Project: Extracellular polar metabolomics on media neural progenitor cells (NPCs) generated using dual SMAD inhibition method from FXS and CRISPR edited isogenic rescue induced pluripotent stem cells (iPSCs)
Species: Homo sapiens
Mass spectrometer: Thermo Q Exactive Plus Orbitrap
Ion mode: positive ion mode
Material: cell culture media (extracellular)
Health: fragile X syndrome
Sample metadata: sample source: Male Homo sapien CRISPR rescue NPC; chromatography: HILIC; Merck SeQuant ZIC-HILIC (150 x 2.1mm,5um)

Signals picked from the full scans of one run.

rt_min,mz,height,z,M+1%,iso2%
3.74,114.128,1.2e5,-,-,-
3.74,198.149,1.1e5,-,-,-
3.74,197.092,1.1e5,-,-,-
3.74,256.175,1.0e5,-,-,-
3.74,186.076,1.0e5,-,-,-
3.74,138.091,8.8e4,-,-,-
3.74,177.066,8.8e4,-,-,-
3.74,477.309,8.7e4,-,-,-
3.74,521.336,8.0e4,-,-,-
3.74,340.196,7.9e4,-,-,-
3.74,176.081,6.7e4,-,-,-
3.74,248.077,6.7e4,-,-,-
3.74,371.227,6.4e4,-,-,-
3.74,111.044,6.3e4,-,-,-
3.74,227.139,5.8e4,-,-,-
3.77,118.065,2.1e5,-,-,-
3.77,163.098,1.8e5,-,-,-
3.77,162.102,1.6e5,-,-,-
3.77,167.101,1.1e5,-,-,-
3.77,122.060,1.1e5,-,-,-
3.77,240.152,9.6e4,-,-,-
3.77,400.217,7.9e4,-,-,-
3.77,163.112,7.8e4,-,-,-
3.77,181.108,6.7e4,-,-,-
3.79,137.046,3.5e5,-,-,-
3.79,139.098,1.0e5,-,-,-
3.79,305.085,9.3e4,-,-,-
3.79,132.065,9.3e4,-,-,-
3.79,82.066,8.3e4,-,-,-
3.79,131.070,7.1e4,-,-,-
3.81,199.107,1.8e5,-,-,-
3.81,115.095,7.6e4,-,-,-
3.81,261.087,7.1e4,-,-,-
3.81,255.243,6.7e4,-,-,-
3.81,203.139,6.0e4,-,-,-
3.84,377.145,1.6e5,-,-,-
3.84,236.035,1.4e5,-,-,-
3.84,550.628,1.0e5,-,-,-
3.84,312.130,9.8e4,-,-,-
3.84,170.100,9.7e4,-,-,-
3.86,169.133,8.2e4,-,-,-
3.86,206.103,7.3e4,-,-,-
3.89,94.065,1.4e5,-,-,-
3.89,275.110,1.3e5,-,-,-
3.89,178.129,9.8e4,-,-,-
3.89,140.107,9.2e4,-,-,-
3.89,423.162,8.7e4,-,-,-
3.89,761.391,7.3e4,-,-,-
3.89,191.092,7.2e4,-,-,-
3.89,207.124,6.3e4,-,-,-
3.89,342.175,5.9e4,-,-,-
3.91,167.081,3.3e5,-,-,-
3.91,230.247,1.8e5,-,-,-
3.91,297.154,1.2e5,-,-,-
3.91,137.107,9.4e4,-,-,-
3.91,156.065,8.6e4,-,-,-
3.91,126.077,7.5e4,-,-,-
3.91,160.901,6.9e4,-,-,-
3.91,164.056,6.1e4,-,-,-
3.93,151.061,1.8e5,-,-,-
3.93,152.082,1.6e5,-,-,-
3.93,140.070,1.4e5,-,-,-
3.93,279.159,1.2e5,-,-,-
3.93,179.119,8.7e4,-,-,-
3.93,490.285,7.3e4,-,-,-
3.96,185.092,2.0e5,-,-,-
3.96,219.080,1.2e5,-,-,-
3.96,161.128,7.5e4,-,-,-
3.96,160.043,6.9e4,-,-,-
3.96,163.112,6.5e4,-,-,-
3.96,136.076,5.9e4,-,-,-
3.96,127.039,5.6e4,-,-,-
3.96,206.067,5.2e4,-,-,-
3.98,179.092,8.7e4,-,-,-
3.98,268.138,5.0e4,-,-,-
4.01,209.102,1.7e5,-,-,-
4.01,119.086,1.0e5,-,-,-
4.01,122.077,8.1e4,-,-,-
4.01,406.167,7.2e4,-,-,-
4.03,232.154,4.3e5,-,-,-
4.03,180.088,1.4e5,-,-,-
4.03,313.175,8.8e4,-,-,-
4.03,136.067,6.5e4,-,-,-
4.03,223.165,6.2e4,-,-,-
4.05,128.953,1.9e5,-,-,-
4.05,182.048,8.0e4,-,-,-
4.05,156.102,6.2e4,-,-,-
4.05,175.119,6.0e4,-,-,-
4.05,511.214,5.3e4,-,-,-
4.05,145.985,5.0e4,-,-,-
4.08,278.247,8.9e4,-,-,-
4.08,181.108,7.9e4,-,-,-
4.08,261.121,7.1e4,-,-,-
4.08,129.055,5.0e4,-,-,-
4.10,161.071,7.4e4,-,-,-
4.10,349.183,7.0e4,-,-,-
4.10,696.436,5.8e4,-,-,-
4.10,191.092,5.7e4,-,-,-
4.13,106.053,5.8e4,-,-,-
4.15,245.113,8.3e4,-,-,-
4.15,171.138,5.9e4,-,-,-
4.15,103.123,5.3e4,-,-,-
4.15,433.283,5.2e4,-,-,-
4.15,407.167,4.6e4,-,-,-
4.17,178.133,1.4e5,-,-,-
4.17,116.143,9.4e4,-,-,-
4.17,122.096,7.4e4,-,-,-
4.17,207.087,5.5e4,-,-,-
4.17,220.108,5.5e4,-,-,-
4.17,184.181,5.1e4,-,-,-
4.20,186.112,8.7e4,-,-,-
4.20,138.091,7.4e4,-,-,-
4.20,257.149,7.3e4,-,-,-
4.20,250.987,6.7e4,-,-,-
4.20,136.056,6.7e4,-,-,-
4.22,280.121,6.3e4,-,-,-
4.25,150.077,4.3e5,-,-,-
4.25,128.071,2.5e5,-,-,-
4.25,192.985,7.2e4,-,-,-
4.27,99.056,2.0e5,-,-,-
4.27,260.071,1.9e5,-,-,-
4.27,326.210,1.4e5,-,-,-
4.27,191.048,1.3e5,-,-,-
4.27,208.108,1.1e5,-,-,-
4.27,266.079,8.7e4,-,-,-
4.27,402.126,8.0e4,-,-,-
4.27,140.037,7.2e4,-,-,-
4.27,284.331,5.7e4,-,-,-
4.27,108.081,5.2e4,-,-,-
4.29,88.022,3.6e5,-,-,-
4.29,343.189,1.8e5,-,-,-
4.29,267.173,1.5e5,-,-,-
4.29,84.045,1.4e5,-,-,-
4.29,118.082,1.3e5,-,-,-
4.29,225.123,8.4e4,-,-,-
4.29,400.243,7.0e4,-,-,-
4.29,150.066,6.1e4,-,-,-
4.29,212.084,5.5e4,-,-,-
4.32,134.027,4.2e5,-,-,-
4.32,258.108,1.2e5,-,-,-
4.32,180.102,1.1e5,-,-,-
4.34,251.069,3.1e5,-,-,-
4.34,177.066,7.4e4,-,-,-
4.34,130.050,7.2e4,-,-,-
4.34,214.099,6.2e4,-,-,-
4.34,207.076,5.7e4,-,-,-
4.37,182.092,1.0e5,-,-,-
4.37,206.117,9.6e4,-,-,-
4.37,154.072,6.6e4,-,-,-
4.37,118.092,5.6e4,-,-,-
4.39,305.124,6.8e4,-,-,-
4.39,146.137,6.5e4,-,-,-
4.39,122.060,5.8e4,-,-,-
4.41,145.097,2.7e5,-,-,-
4.41,264.081,9.1e4,-,-,-
4.41,205.097,6.2e4,-,-,-
4.41,324.091,4.6e4,-,-,-
4.44,176.037,9.6e4,-,-,-
4.44,135.092,8.4e4,-,-,-
4.44,221.115,7.8e4,-,-,-
4.44,119.118,7.5e4,-,-,-
4.46,126.066,2.6e5,-,-,-
4.46,140.070,1.2e5,-,-,-
4.46,147.055,8.2e4,-,-,-
4.46,192.088,7.1e4,-,-,-
4.46,205.108,6.5e4,-,-,-
4.46,85.040,6.1e4,-,-,-
4.46,174.076,6.0e4,-,-,-
4.46,194.067,5.8e4,-,-,-
4.49,184.097,3.3e5,-,-,-
4.49,165.113,2.6e5,-,-,-
4.49,90.055,2.5e5,-,-,-
4.49,107.061,2.3e5,-,-,-
4.49,118.082,1.2e5,-,-,-
4.49,132.065,1.1e5,-,-,-
4.49,134.071,9.8e4,-,-,-
4.49,221.092,8.9e4,-,-,-
4.49,116.090,7.8e4,-,-,-
4.49,256.175,6.7e4,-,-,-
4.49,166.134,5.7e4,-,-,-
4.49,195.076,5.4e4,-,-,-
4.51,143.154,4.1e5,-,-,-
4.51,155.081,3.2e5,-,-,-
4.51,189.123,2.9e5,-,-,-
4.51,164.092,2.8e5,-,-,-
4.51,123.092,1.7e5,-,-,-
4.51,129.066,1.7e5,-,-,-
4.51,160.097,1.7e5,-,-,-
4.51,217.118,1.5e5,-,-,-
4.51,200.092,1.5e5,-,-,-
4.51,184.108,1.3e5,-,-,-
4.51,174.112,1.2e5,-,-,-
4.51,258.073,8.5e4,-,-,-
4.51,220.128,8.1e4,-,-,-
4.51,231.084,7.9e4,-,-,-
4.51,176.070,5.8e4,-,-,-
4.51,203.139,5.7e4,-,-,-
4.51,156.065,5.2e4,-,-,-
4.51,251.096,4.9e4,-,-,-
4.53,328.138,4.5e5,1,18,-
4.53,310.128,2.4e5,-,-,-
4.53,222.122,1.8e5,-,-,-
4.53,152.057,1.6e5,-,-,-
4.53,227.085,1.3e5,-,-,-
4.56,199.156,1.1e5,-,-,-
4.60,110.071,3.8e5,-,-,-
4.60,310.248,3.3e5,-,-,-
4.60,146.117,3.1e5,-,-,-
4.60,137.071,2.7e5,-,-,-
4.60,136.087,2.7e5,-,-,-
4.60,101.071,2.7e5,-,-,-
4.60,137.082,2.1e5,-,-,-
4.60,125.082,1.8e5,-,-,-
4.60,183.113,1.8e5,-,-,-
4.60,118.091,1.6e5,-,-,-
4.60,164.067,1.4e5,-,-,-
4.60,112.112,9.7e4,-,-,-
4.60,550.628,6.2e4,-,-,-
4.60,167.101,6.1e4,-,-,-
4.63,140.082,3.0e5,-,-,-
4.63,122.071,2.6e5,-,-,-
4.63,142.050,1.8e5,-,-,-
4.63,118.090,1.3e5,-,-,-
4.63,136.067,7.4e4,-,-,-
4.65,125.090,3.6e5,-,-,-
4.65,153.066,2.0e5,-,-,-
4.65,175.144,2.0e5,-,-,-
4.65,116.107,2.0e5,-,-,-
4.65,183.076,7.8e4,-,-,-
4.65,163.112,7.0e4,-,-,-
4.65,134.117,7.0e4,-,-,-
4.65,206.129,6.5e4,-,-,-
4.65,100.051,6.2e4,-,-,-
4.68,150.077,4.5e5,-,-,-
4.68,258.169,3.9e5,-,-,-
4.68,139.086,3.7e5,-,-,-
4.68,111.055,3.2e5,-,-,-
4.68,195.113,2.3e5,-,-,-
4.68,194.092,1.8e5,-,-,-
4.68,163.086,1.6e5,-,-,-
4.68,175.107,1.0e5,-,-,-
4.68,130.097,8.5e4,-,-,-
4.68,128.107,8.3e4,-,-,-
4.70,186.123,4.3e5,-,-,-
4.70,127.058,1.7e5,-,-,-
4.70,182.081,1.4e5,-,-,-
4.70,178.072,1.4e5,-,-,-
4.70,267.077,1.3e5,-,-,-
4.72,131.085,2.7e5,-,-,-
4.72,120.075,2.2e5,-,-,-
4.72,195.105,1.7e5,-,-,-
4.72,220.040,1.2e5,-,-,-
4.72,275.075,1.1e5,-,-,-
4.72,177.095,9.6e4,-,-,-
4.72,112.095,9.5e4,-,-,-
4.72,269.100,8.7e4,-,-,-
4.72,117.066,8.4e4,-,-,-
4.75,85.076,3.2e5,-,-,-
4.75,345.086,2.4e5,-,-,-
4.75,214.064,1.9e5,-,-,-
4.75,101.108,1.8e5,-,-,-
4.75,178.133,1.8e5,-,-,-
4.75,218.138,1.8e5,-,-,-
4.75,168.113,1.8e5,-,-,-
4.75,151.097,1.6e5,-,-,-
4.75,118.082,1.5e5,-,-,-
4.75,159.076,1.4e5,-,-,-
4.75,320.096,1.2e5,-,-,-
4.75,227.102,9.5e4,-,-,-
4.75,240.109,9.0e4,-,-,-
4.75,203.139,8.5e4,-,-,-
4.75,175.086,8.1e4,-,-,-
4.75,251.096,7.3e4,-,-,-
4.75,248.077,6.5e4,-,-,-
4.75,284.331,5.9e4,-,-,-
4.77,298.114,2.8e5,-,-,-
4.77,673.339,1.3e5,-,-,-
4.77,144.138,1.3e5,-,-,-
4.77,154.086,1.1e5,-,-,-
4.77,170.092,1.0e5,-,-,-
4.77,136.076,9.8e4,-,-,-
4.77,405.199,9.4e4,-,-,-
4.77,206.103,9.2e4,-,-,-
4.77,245.059,8.8e4,-,-,-
4.77,200.139,7.6e4,-,-,-
4.77,255.242,6.9e4,-,-,-
4.77,209.128,6.8e4,-,-,-
4.80,198.079,3.6e5,-,-,-
4.80,162.112,2.6e5,-,-,-
4.80,235.080,1.9e5,-,-,-
4.80,93.070,1.6e5,-,-,-
4.80,255.155,1.5e5,-,-,-
4.80,209.095,1.2e5,-,-,-
4.80,180.113,1.2e5,-,-,-
4.80,518.213,1.2e5,-,-,-
4.80,77.039,1.1e5,-,-,-
4.80,158.040,1.1e5,-,-,-
4.80,245.149,9.9e4,-,-,-
4.80,215.139,7.9e4,-,-,-
4.80,355.367,7.7e4,-,-,-
4.82,121.078,3.3e5,-,-,-
4.82,117.102,2.8e5,-,-,-
4.82,167.083,2.7e5,-,-,-
4.82,251.054,2.3e5,-,-,-
4.82,369.111,2.2e5,-,-,-
4.82,252.048,1.9e5,-,-,-
4.82,102.047,1.8e5,-,-,-
4.82,121.065,1.8e5,-,-,-
4.82,182.129,1.7e5,-,-,-
4.82,154.053,1.6e5,-,-,-
4.82,98.060,1.6e5,-,-,-
4.82,102.055,1.6e5,-,-,-
4.82,204.087,1.6e5,-,-,-
4.82,188.068,1.3e5,-,-,-
4.82,148.075,1.3e5,-,-,-
4.82,215.102,1.1e5,-,-,-
4.82,548.296,1.1e5,-,-,-
4.82,115.050,1.0e5,-,-,-
4.82,248.169,9.3e4,-,-,-
4.82,183.079,8.5e4,-,-,-
4.84,283.122,2.8e5,-,-,-
4.84,158.081,2.4e5,-,-,-
4.84,268.133,2.1e5,-,-,-
4.84,119.073,1.6e5,-,-,-
4.84,212.105,1.4e5,-,-,-
4.84,191.081,1.2e5,-,-,-
4.84,216.084,1.2e5,-,-,-
4.84,333.168,1.2e5,-,-,-
4.84,546.487,1.1e5,-,-,-
4.84,72.045,1.1e5,-,-,-
4.84,185.128,9.9e4,-,-,-
4.84,196.108,9.7e4,-,-,-
4.84,176.118,9.0e4,-,-,-
4.84,112.112,9.0e4,-,-,-
4.84,200.058,8.7e4,-,-,-
4.84,213.094,8.6e4,-,-,-
4.84,277.028,7.6e4,-,-,-
4.84,161.071,7.3e4,-,-,-
4.87,120.087,2.8e5,-,-,-
4.87,244.063,2.5e5,-,-,-
4.87,192.102,1.8e5,-,-,-
4.87,120.093,1.8e5,-,-,-
4.87,214.099,1.4e5,-,-,-
4.87,397.110,1.3e5,-,-,-
4.87,112.076,1.1e5,-,-,-
4.87,318.077,1.0e5,-,-,-
4.87,261.087,9.7e4,-,-,-
4.87,263.081,7.9e4,-,-,-
4.87,157.045,6.8e4,-,-,-
4.89,105.070,4.4e5,-,-,-
4.89,120.077,4.0e5,-,-,-
4.89,208.144,3.1e5,-,-,-
4.89,232.040,2.8e5,-,-,-
4.89,187.108,2.7e5,-,-,-
4.89,207.113,2.2e5,-,-,-
4.89,280.121,1.8e5,-,-,-
4.89,166.107,1.8e5,-,-,-
4.89,428.275,1.7e5,-,-,-
4.89,120.095,1.5e5,-,-,-
4.89,261.121,1.4e5,-,-,-
4.89,241.154,1.4e5,-,-,-
4.89,168.149,1.4e5,-,-,-
4.89,193.094,1.3e5,-,-,-
4.89,284.196,1.2e5,-,-,-
4.89,270.108,1.0e5,-,-,-
4.89,421.137,9.8e4,-,-,-
4.89,128.090,9.7e4,-,-,-
4.89,189.113,8.5e4,-,-,-
4.89,161.096,7.2e4,-,-,-
4.89,206.067,6.3e4,-,-,-
4.92,125.107,2.3e5,-,-,-
4.92,274.107,2.0e5,-,-,-
4.92,122.096,1.9e5,-,-,-
4.92,120.090,1.9e5,-,-,-
4.92,174.128,1.5e5,-,-,-
4.92,190.097,1.2e5,-,-,-
4.92,186.076,9.2e4,-,-,-
4.92,134.060,7.7e4,-,-,-
4.94,316.136,4.7e5,-,-,-
4.94,230.117,2.3e5,-,-,-
4.94,156.077,1.2e5,-,-,-
4.94,236.072,1.1e5,-,-,-
4.94,214.143,1.0e5,-,-,-
4.96,201.123,2.3e5,-,-,-
4.96,175.119,1.2e5,-,-,-
4.96,265.121,9.7e4,-,-,-
4.96,89.071,8.3e4,-,-,-
4.96,111.044,8.2e4,-,-,-
4.96,87.044,7.6e4,-,-,-
4.96,183.087,7.5e4,-,-,-
4.96,227.102,6.8e4,-,-,-
4.99,275.103,1.3e5,-,-,-
4.99,178.097,9.4e4,-,-,-
4.99,230.149,8.7e4,-,-,-
5.01,109.076,3.2e5,-,-,-
5.01,96.081,3.0e5,-,-,-
5.01,152.118,2.9e5,-,-,-
5.01,106.106,2.6e5,-,-,-
5.01,151.086,2.1e5,-,-,-
5.01,138.066,2.1e5,-,-,-
